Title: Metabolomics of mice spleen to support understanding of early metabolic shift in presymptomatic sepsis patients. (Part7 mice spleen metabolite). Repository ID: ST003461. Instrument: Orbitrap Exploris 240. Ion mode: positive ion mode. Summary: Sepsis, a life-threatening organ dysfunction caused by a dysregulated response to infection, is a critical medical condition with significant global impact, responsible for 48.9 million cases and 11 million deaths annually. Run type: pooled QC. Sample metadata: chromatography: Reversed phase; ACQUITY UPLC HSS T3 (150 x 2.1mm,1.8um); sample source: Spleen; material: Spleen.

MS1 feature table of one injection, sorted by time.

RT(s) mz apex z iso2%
5 281.899 2.8e5 - -
6 264.873 1.0e6 1 -
6 263.889 6.7e5 1 -
6 282.883 4.4e5 - -
11 266.887 5.3e5 - -
12 120.957 1.0e6 - -
12 79.956 5.6e5 - -
16 159.013 7.3e5 - -
26 89.964 5.9e5 - -
29 89.964 6.2e5 - -
31 118.086 8.4e5 - -
34 118.086 8.1e5 - -
41 89.964 7.3e5 - -
41 135.969 4.2e5 - -
43 118.086 7.9e5 - -
51 118.086 7.8e5 - -
54 265.145 1.9e6 1 48
54 293.119 1.3e6 - -
54 259.143 8.2e5 - -
54 85.089 4.0e5 - -
54 306.146 3.6e5 - -
54 309.141 3.2e5 - -
54 296.117 2.9e5 - -
55 204.220 1.8e6 1 -
55 449.078 1.6e6 1 28
55 295.117 5.1e5 - -
55 256.134 4.4e5 - -
55 217.239 4.1e5 - -
55 302.140 3.4e5 - -
57 75.092 8.5e5 1 -
57 246.090 5.9e5 - -
57 147.163 5.9e5 1 -
58 208.087 1.3e6 1 40
58 160.181 6.4e5 1 -
59 118.086 7.7e5 - -
60 248.090 3.2e5 - -
60 234.961 5.3e5 - -
60 232.999 5.1e5 1 22
60 275.208 3.3e5 - -
60 147.014 2.9e5 - -
